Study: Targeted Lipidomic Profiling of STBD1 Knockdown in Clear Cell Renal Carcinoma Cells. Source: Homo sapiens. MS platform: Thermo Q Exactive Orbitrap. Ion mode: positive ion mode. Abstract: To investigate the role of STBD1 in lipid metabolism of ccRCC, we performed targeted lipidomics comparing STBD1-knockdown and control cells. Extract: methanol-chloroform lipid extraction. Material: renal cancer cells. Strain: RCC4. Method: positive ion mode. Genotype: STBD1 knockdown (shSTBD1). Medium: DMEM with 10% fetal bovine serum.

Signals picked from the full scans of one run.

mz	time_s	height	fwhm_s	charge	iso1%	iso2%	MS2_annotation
365.1054	45	3.1e6	5	-	-	-
210.1335	46	7.7e6	6	-	-	-
258.1099	46	7.0e6	7	1	8	-
204.1230	46	1.9e6	6	-	-	-	C9H18NO4+
232.1541	46	7.0e5	6	-	-	-	C11H22NO4+
220.1178	46	6.6e5	5	-	-	-
280.0919	48	1.7e7	4	1	9	-
232.1154	48	4.4e6	4	-	-	-
226.0448	48	9.8e5	6	-	-	-
217.1045	48	9.0e5	10	-	-	-
221.0183	48	8.0e5	4	-	-	-
249.0609	48	6.7e5	4	-	-	-
245.1357	49	5.4e6	6	1	13	-
210.0500	49	3.2e6	6	-	-	-
321.1306	49	1.7e6	6	-	-	-
231.1201	49	1.4e6	6	-	-	-
218.2113	50	5.7e7	6	1	13	-	C12H28NO2+
262.2374	50	2.5e7	7	-	-	-
306.2636	50	7.0e6	7	-	-	-
259.1514	50	3.9e6	6	-	-	-
296.0658	50	3.6e6	6	-	-	-	C8H20NO6P [M+K]+
215.1252	50	3.5e6	9	-	-	-
337.1044	50	1.5e6	6	-	-	-
350.2899	50	1.1e6	6	-	-	-
307.0436	50	8.3e5	6	-	-	-
261.1096	52	7.6e5	6	-	-	-
290.2687	53	2.1e7	8	1	18	-
334.2949	53	4.6e6	7	-	-	-
289.1409	53	1.9e6	4	-	-	-
275.1252	53	1.3e6	6	-	-	-
246.2425	55	6.5e7	8	1	16	-	C14H32NO2+
446.2535	56	1.4e7	15	-	-	-	C25H36NO6+
463.3642	56	6.8e6	9	1	32	-
381.8319	56	5.8e6	9	-	-	-
452.0286	56	2.7e6	7	-	-	-
454.3118	56	2.5e6	8	-	-	-
453.1672	57	4.0e8	10	1	27	6
867.3715	57	2.2e7	10	1	52	25
474.2849	57	2.2e7	15	-	-	-	C27H40NO6+
477.3797	57	2.1e7	9	1	32	6
376.2591	57	1.3e7	8	1	28	-
393.2857	57	8.9e6	9	1	30	-
414.2128	57	6.3e6	8	-	-	-
458.2533	57	2.9e6	10	-	-	-
279.1224	57	2.3e6	8	-	-	-	C15H19O5+
415.2112	58	1.2e9	10	1	28	4
432.2379	58	1.6e8	10	1	27	5
281.1381	58	5.0e7	10	1	19	-	C15H21O5+
502.3161	58	4.6e7	11	1	32	-
516.3319	58	3.0e7	12	1	33	7	C30H46NO6+
295.1175	58	2.0e7	10	1	15	-	C15H19O6+
459.2485	58	1.5e7	14	-	-	-
846.4420	58	1.5e7	8	1	45	17
277.1068	58	2.5e6	10	-	-	-	C15H17O5+
399.1720	58	1.8e6	7	-	-	-
397.2008	60	1.9e7	10	1	27	-	C24H29O5+
488.3006	60	1.6e7	12	1	36	9	C28H42NO6+
456.1678	60	6.8e6	11	1	26	-
476.2912	60	2.0e6	12	-	-	-
406.3523	61	6.0e6	8	1	20	-
473.2647	61	3.5e6	14	-	-	-
785.9906	61	1.7e6	7	-	-	-
318.3000	62	1.3e8	9	1	19	3
362.3261	62	3.4e7	10	1	21	-
437.1932	62	2.4e7	12	1	25	7
701.0117	62	4.4e6	6	-	-	-
447.2569	62	4.1e6	15	-	-	-
504.3225	62	3.1e6	11	-	-	-
384.3082	62	2.7e6	7	-	-	-
852.4000	62	2.7e6	7	-	-	-
274.8130	62	2.0e6	4	-	-	-
294.3973	62	1.5e6	7	-	-	-
274.2737	63	3.9e8	9	1	18	2
460.2690	63	4.1e7	14	1	30	7
851.3973	63	2.9e6	10	-	-	-
340.2820	63	2.8e6	9	-	-	-
475.2883	64	6.9e6	15	-	-	-
644.4521	64	6.3e6	5	1	44	-
220.4107	64	1.2e6	5	-	-	-
230.2476	65	1.4e7	7	-	-	-
429.2272	65	1.1e6	9	-	-	-
290.2686	67	1.0e7	8	1	18	-
214.2527	67	2.8e6	8	1	21	-
286.3101	67	1.4e6	9	-	-	-
288.2895	67	1.2e6	6	1	29	-
304.2995	68	3.0e6	9	-	-	-
200.2371	68	9.5e5	6	-	-	-
272.2581	71	6.3e6	6	1	16	-
256.2631	71	5.5e6	6	1	17	-
254.2475	71	1.3e6	5	-	-	-	C16H32NO+
390.3574	74	7.4e6	9	1	25	4
434.3838	74	1.0e6	9	1	25	-	C24H52NO5+
346.3313	76	3.6e7	9	1	22	3
368.3133	76	2.3e6	11	1	23	3
412.3394	76	1.6e6	11	1	26	-
302.3231	76	9.8e5	8	-	-	-
302.3051	77	1.4e8	9	1	20	2
324.2871	77	8.7e5	9	1	20	-
258.2790	80	5.1e6	9	1	19	-
318.3002	82	2.7e6	10	1	22	2
242.2840	84	9.5e5	8	1	21	-
332.3310	87	8.1e5	11	1	24	-	C23H42N [M]+
354.3366	90	2.0e6	11	1	24	3
300.2897	92	1.5e6	10	1	20	2
284.2947	92	1.1e6	8	1	18	2
418.3889	98	2.6e6	9	1	24	5
440.3710	98	7.3e5	11	1	25	4
374.3626	100	1.2e7	9	1	24	3
396.3447	100	1.3e6	9	1	27	-
330.3363	101	4.6e7	11	1	23	3
422.3602	104	7.2e5	11	1	30	-
400.3783	106	7.6e6	11	1	27	3
342.3727	106	1.8e6	11	1	22	-
444.4045	106	1.7e6	13	1	27	4
286.3102	108	2.0e6	11	1	20	-
496.3397	108	1.7e6	11	1	28	5	LPC 16:0, C24H50NO7P [M+H]+
356.3520	109	2.8e7	11	1	24	3	C22H46NO2+
522.3556	109	1.2e6	14	1	33	5	LPC 18:1, C26H52NO7P [M+H]+
576.3327	109	7.4e5	13	1	38	8
531.2741	111	5.6e6	11	1	38	8
618.3791	111	1.2e6	13	1	27	7
548.3008	111	9.2e5	11	1	35	9
632.3948	111	9.1e5	11	1	48	14
529.3994	112	3.6e7	11	1	29	5	C32H53N2O4+
551.3813	112	7.5e6	10	1	29	5
528.3934	112	2.5e6	11	-	-	-
567.3554	112	1.6e6	10	1	30	9
346.3315	112	9.5e5	10	1	22	4	C20H44NO3+
465.4529	115	9.0e5	14	1	25	5
487.3525	117	2.7e6	11	1	26	5
637.3057	119	4.5e6	13	1	37	8
654.3322	119	3.7e6	13	1	36	9
659.2875	119	1.3e6	13	1	39	8
682.3652	119	1.1e6	13	1	36	9
738.4260	119	9.3e5	13	1	45	11
675.2616	119	6.9e5	13	1	36	13
328.3210	125	7.0e5	8	1	20	2
402.3943	140	2.1e6	11	1	27	4
358.3679	142	9.9e6	11	1	24	3	C22H48NO2+
524.3718	151	1.1e6	13	1	29	5	LPC 18:0, C26H54NO7P [M+H]+
376.3188	155	6.8e5	13	1	23	3
270.3157	163	8.8e5	10	1	19	2	C18H40N+
408.3087	173	1.8e6	11	1	25	4
228.1959	173	9.8e5	11	1	15	-	C13H26NO2+
250.1778	173	6.5e5	11	1	11	-
228.1958	190	6.6e5	10	1	13	-	C13H26NO2+
413.3238	191	1.4e6	12	1	24	3
558.4375	245	7.1e5	13	1	40	9
485.5044	252	1.2e6	13	1	34	5
716.4013	253	9.7e5	15	1	49	15
413.2663	260	3.6e6	11	1	26	4
456.4413	268	3.1e6	11	1	32	5
621.3106	287	8.6e6	13	1	36	8
643.2924	287	4.9e6	15	1	36	8
638.3372	287	3.1e6	13	1	39	8
666.3701	287	1.5e6	13	1	40	8
722.4309	289	5.5e6	13	1	42	11
708.4152	289	2.3e6	13	1	45	11
659.2663	289	1.3e6	15	1	34	9
665.3479	289	1.0e6	13	-	-	-
574.4389	295	2.1e6	10	1	40	7
560.4232	295	1.1e6	10	1	38	6
473.3183	297	2.6e6	12	1	32	6
338.3417	334	5.4e6	8	1	24	3	C22H44NO+
513.5360	340	1.1e6	10	1	36	6
484.4728	352	3.8e6	8	1	36	6
484.4728	363	2.7e6	8	1	33	5
670.4678	391	1.2e7	8	1	46	12	C40H64NO7+
653.4413	391	6.9e6	8	1	42	11
740.5460	391	2.6e6	8	1	54	15
754.5616	391	2.4e6	8	1	51	15
698.5017	391	1.5e6	8	1	51	10
711.4944	391	1.0e6	10	1	24	-
726.5303	391	1.0e6	8	1	49	13
697.4786	391	8.1e5	8	-	-	-
712.5164	391	6.8e5	8	1	60	14
475.2974	393	1.2e6	8	1	30	7
556.5303	393	7.8e5	8	1	35	9
632.4806	394	7.7e5	8	1	42	-
675.5442	411	8.8e5	12	1	43	9	C37H75N2O6P [M+H]+
556.5304	417	3.1e6	6	1	38	7
678.5071	421	2.9e6	11	1	38	10	C36H72NO8P [M+H]+
445.1202	422	1.5e6	9	1	37	25
462.1467	422	1.3e6	9	1	35	23
701.5594	424	1.6e6	10	1	43	11	C39H77N2O6P [M+H]+
704.5223	433	2.2e6	16	1	45	11	C38H74NO8P [M+H]+
625.5190	433	1.1e6	9	1	44	12
512.5037	435	4.2e7	8	1	36	7
534.4856	435	1.3e6	8	1	36	6
730.5384	448	1.1e6	27	1	44	12	C40H77NO8P+
570.5478	453	9.2e5	8	1	39	8
780.5539	461	2.7e6	11	1	50	-	C44H78NO8P [M+H]+
698.4989	464	7.6e6	8	1	46	11	C42H68NO7+
681.4723	464	3.6e6	8	1	45	12
768.5774	464	2.5e6	8	1	51	14
782.5931	464	2.0e6	8	1	56	13
739.5255	464	9.4e5	8	-	-	-
726.5338	464	8.5e5	8	1	51	14
754.5619	464	8.2e5	8	-	-	-
725.5098	464	7.0e5	8	-	-	-
755.5590	465	7.7e5	9	-	-	-
339.2892	469	1.3e6	16	1	23	3	C21H39O3+
1024.6779	470	7.4e5	8	1	67	20
1046.6599	472	1.2e6	8	1	62	21
759.5876	473	1.8e6	8	1	41	10
718.5380	473	1.0e6	18	1	42	-
570.5472	475	9.6e6	8	1	39	8
764.5433	475	2.0e6	8	1	41	-
742.5608	475	1.6e6	8	1	39	-
708.5382	475	1.4e6	7	1	44	10
786.5253	475	8.5e5	8	1	40	13
804.5511	475	6.9e5	10	-	-	-
569.5411	475	6.6e5	7	-	-	-
764.5212	485	1.8e6	11	1	49	-	C43H75NO8P+
725.5562	486	1.8e7	8	1	44	11
862.6247	486	1.3e7	8	1	51	15
577.5190	486	6.3e6	8	1	39	8	DG 34:1, C37H70O5 [M+H-H2O]+
884.6069	486	3.8e6	8	1	49	16
844.6139	486	2.6e6	8	1	48	-
828.5512	486	2.3e6	8	1	56	-	C46H80NO8P [M+Na]+
520.5087	486	2.1e6	8	1	43	-
854.5707	486	1.5e6	12	1	53	-	C48H82NO8P [M+Na]+
730.5345	486	1.2e6	18	1	57	-	C40H77NO8P+
741.5283	486	1.0e6	9	1	48	15
702.5740	486	9.0e5	8	-	-	-
793.5437	486	9.0e5	8	-	-	-
376.3951	486	7.2e5	6	-	-	-
538.5194	486	6.6e5	8	1	55	-	Cer 34:1;O2, C34H67NO3 [M+H]+
703.5746	488	1.6e8	8	1	44	11
806.5690	488	1.9e7	9	1	53	-	C46H81NO8P+
744.5532	488	2.2e6	11	1	48	15	C41H78NO8P [M+H]+
756.5535	489	3.4e6	11	1	42	11
764.5582	489	2.7e6	9	1	51	-	PC O-36:6, C44H78NO7P [M+H]+
379.3540	489	8.5e5	6	-	-	-
832.5847	491	1.9e7	9	1	51	16	C48H82NO8P [M+H]+
782.5689	491	6.1e6	12	1	47	19
836.5431	491	5.1e6	9	1	77	26	PS 40:6, C46H78NO10P [M+H]+
770.5690	491	3.0e6	9	1	44	11	C43H80NO8P [M+H]+
718.5373	491	1.2e6	12	1	41	-
740.5226	491	9.4e5	7	-	-	-
885.5457	491	8.3e5	7	1	44	-
706.5377	492	9.7e7	7	1	43	11	C38H76NO8P [M+H]+
790.5739	492	7.2e5	9	1	43	-	C46H81NO7P+
810.5912	492	6.9e5	9	-	-	-
738.6465	494	1.2e8	7	1	45	12
627.5346	494	2.4e7	6	1	43	9
603.5346	494	7.6e6	9	1	42	8
887.5642	494	7.3e6	6	1	52	19
904.5907	494	7.0e6	6	1	48	13
728.5198	494	6.8e6	10	1	42	-
737.6404	494	5.0e6	6	-	-	-
863.5650	494	1.9e6	9	1	52	-
880.5905	494	1.7e6	9	1	46	13
909.5454	494	1.4e6	8	1	53	-
369.3513	494	1.3e6	10	1	27	-
341.3048	494	6.5e5	7	-	-	-	C21H41O3+
760.6282	495	1.2e7	9	1	46	11
653.5503	495	1.9e6	8	1	36	-
930.6066	495	7.4e5	6	-	-	-	PI 40:5, C49H85O13P [M+NH4]+
913.5804	495	6.7e5	6	-	-	-
729.5901	497	7.7e5	11	1	61	-
499.5212	497	7.6e5	6	1	36	-
584.5611	500	3.5e6	8	1	43	8
492.4773	500	1.2e6	6	1	38	-	Cer 32:1;O2, C32H63NO3 [M+H-H2O]+
532.4700	500	7.8e5	8	1	46	-
732.5535	501	6.1e7	17	1	44	11
536.1652	501	1.7e7	8	1	50	30
754.5353	501	1.2e7	14	1	44	-
766.5736	501	3.3e6	11	1	48	12	PC O-36:5, C44H80NO7P [M+H]+
822.5229	501	1.3e6	8	1	47	14
764.5219	503	1.2e6	8	1	48	-
770.5095	503	9.5e5	12	1	46	21
466.5346	503	8.9e5	8	1	37	-
762.5276	504	9.4e5	12	1	49	-
782.5690	506	1.2e7	9	1	52	-
804.5516	506	2.4e6	9	1	44	-
792.5897	506	1.4e6	12	1	48	17	PC O-38:6, C46H82NO7P [M+H]+
586.4382	506	1.1e6	8	1	38	-
687.5586	506	7.0e5	8	1	57	-
722.5120	508	6.5e6	9	1	49	11
577.5190	508	1.3e6	9	1	34	12
744.4934	508	8.8e5	8	1	50	11
830.5669	509	2.3e6	11	1	46	-
790.5382	509	1.8e6	9	1	50	23	C45H77NO8P+
808.5849	511	1.5e7	11	1	51	14
1422.1208	511	2.1e6	6	1	80	-
518.4934	511	1.4e6	6	1	37	-
1454.1029	511	1.3e6	7	1	84	45
738.5279	511	8.1e5	7	1	50	-
536.5039	511	8.0e5	6	1	34	-
838.5587	511	7.7e5	7	1	45	-
558.4855	511	7.5e5	7	1	43	-
722.5539	512	1.7e7	7	1	45	12
700.5720	512	1.1e7	7	1	43	11	HexCer 34:1;O2, C40H77NO8 [M+H]+
682.5614	512	6.4e6	7	1	42	10
520.5091	512	2.0e6	7	1	38	-	Cer 34:1;O2, C34H67NO3 [M+H-H2O]+
748.5268	512	1.7e6	9	1	48	18
1480.1180	512	1.1e6	9	1	91	44
538.5197	512	9.4e5	7	1	41	-
864.6405	512	7.2e5	6	1	53	-
1427.1378	512	7.0e5	6	1	79	-
705.5904	514	1.6e7	9	1	47	10	C39H82N2O6P+
834.6007	514	4.2e6	9	1	57	16	PC 40:6, C48H84NO8P [M+H]+
856.5827	514	7.7e5	11	1	52	-
758.5693	515	4.1e7	20	1	48	13	C42H81NO8P+
727.5723	515	4.4e6	9	1	43	12
790.5749	515	1.1e6	11	1	47	-	PC O-38:7, C46H80NO7P [M+H]+
780.5513	518	8.5e6	20	1	45	-	C42H80NO8P [M+Na]+
690.5069	518	1.1e6	11	1	38	15
788.5438	518	9.8e5	19	1	52	-
848.5390	518	9.7e5	12	1	38	7
796.5265	518	6.5e5	12	1	56	21
540.5351	520	3.8e7	8	1	38	7
724.5274	520	9.5e5	9	1	45	17
629.5504	521	1.9e6	8	1	46	12
740.5224	521	1.5e6	6	1	42	-
784.5848	523	2.6e7	20	1	49	13
806.5669	523	6.4e6	11	1	50	-
716.5226	525	2.0e6	14	1	39	12	C39H75NO8P+
605.3156	525	1.6e6	8	1	33	-	Bis (2,4-di-tert-butylphenyl) pentaerythritol diphosphite, C33H50O6P2 [M+H]+
874.5545	525	7.2e5	10	1	54	15
766.5381	526	3.4e6	11	1	50	-	C43H77NO8P+
690.5433	528	1.8e6	12	1	46	-	C38H77NO7P+
814.5714	528	9.3e5	8	-	-	-
792.5903	529	3.6e6	15	1	54	-	PC O-38:6, C46H82NO7P [M+H]+
720.5536	529	3.5e6	11	1	44	-	C39H79NO8P+
843.5827	531	1.3e6	20	1	49	16
776.0979	531	7.6e5	13	-	-	-
792.5547	531	7.0e5	8	-	-	-	C45H79NO8P+
1506.2195	532	9.1e6	8	1	88	36
753.5580	532	2.0e6	9	-	-	-
818.6043	532	1.9e6	9	1	65	17	PC O-40:7, C48H84NO7P [M+H]+
1528.2023	532	1.9e6	6	1	104	39
1505.2138	532	9.8e5	8	-	-	-
1537.1916	532	9.6e5	8	1	83	42
1151.8998	532	9.3e5	8	2	131	-
753.5221	532	8.9e5	9	-	-	-
753.6132	534	3.5e8	9	1	45	11
513.5370	534	7.6e7	7	1	34	6
531.5475	534	3.9e7	7	1	35	6
775.5947	534	2.7e7	12	1	48	12
752.6072	534	2.3e7	9	-	-	-
748.5277	534	1.3e7	7	1	48	12
1194.8181	534	1.2e7	6	1	76	32
1306.1367	534	2.1e6	7	1	78	24
271.3118	534	1.6e6	7	1	18	-
1199.7729	534	1.6e6	6	1	64	-
716.5585	534	1.4e6	17	1	49	-	C40H78NO7P [M+H]+
495.5261	534	1.4e6	7	1	30	-
1501.1242	534	1.3e6	6	1	94	40
791.5700	534	1.3e6	26	-	-	-
751.6010	534	8.3e5	9	-	-	-
770.5105	534	7.6e5	9	1	41	-
746.5694	535	2.0e7	10	1	46	11	C41H80NO8P [M+H]+
553.5295	535	1.4e7	7	1	34	6
1084.0699	535	5.6e6	6	1	73	29
512.5309	535	4.5e6	7	-	-	-
530.5414	535	2.5e6	6	-	-	-
766.5740	535	2.0e6	10	1	60	-	PC O-36:5, C44H80NO7P [M+H]+
552.5227	535	1.2e6	7	-	-	-
1499.1778	535	8.7e5	7	1	70	-
1083.0630	535	8.1e5	6	-	-	-
569.5043	535	7.4e5	9	1	38	-
632.6688	535	7.1e5	7	1	48	-
692.5587	537	8.0e6	11	1	43	10	C38H79NO7P+
702.5877	537	4.0e6	6	1	38	-
768.5503	537	2.2e6	14	1	44	14
540.5349	537	1.4e6	7	-	-	-
810.6004	538	7.4e6	12	1	50	13	C46H84NO8P [M+H]+
724.5696	538	3.1e6	6	1	48	-
742.5381	538	2.5e6	11	1	46	17
774.5433	538	2.4e6	9	1	45	24	C45H77NO7P+
774.5894	538	1.8e6	20	-	-	-
714.5412	538	9.0e5	12	1	43	-
832.5830	540	1.3e6	14	1	42	-	C46H84NO8P [M+Na]+
629.5503	541	1.0e6	6	1	39	-
772.5848	543	9.3e6	14	1	49	-	C43H82NO8P [M+H]+
766.5383	544	3.6e6	8	1	51	-
794.5670	544	2.0e6	14	1	44	-
736.5699	548	7.5e5	8	1	51	10
768.5897	549	5.3e6	14	1	51	-	PC O-36:4, C44H82NO7P [M+H]+
790.5720	549	1.4e6	13	-	-	-
711.5664	551	2.9e6	8	1	40	11
740.5565	551	1.5e6	19	1	46	-
742.5736	551	8.7e5	14	1	48	-
794.6054	553	5.5e6	11	1	52	13	C46H84NO7P [M+H]+
605.5505	553	4.6e6	8	1	41	9	C39H73O4+
816.5878	553	1.2e6	11	1	47	-
865.5804	553	1.1e6	8	1	53	14
887.5621	553	8.7e5	8	1	48	-
882.6059	553	8.6e5	10	1	57	-
724.5275	554	1.2e7	8	1	45	12
718.5745	554	7.8e6	17	1	46	10	C40H80NO7P [M+H]+
746.5102	554	1.9e6	8	1	44	-	C41H74NNaO7P+
674.5121	554	7.9e5	8	1	36	-
834.6008	555	5.5e6	8	1	54	-	C48H84NO8P [M+H]+
798.6001	555	1.5e6	20	1	52	15	C45H85NO8P+
856.5829	555	1.2e6	8	1	57	-
820.6215	555	1.0e6	10	1	49	14
750.5432	557	8.7e6	8	1	48	-
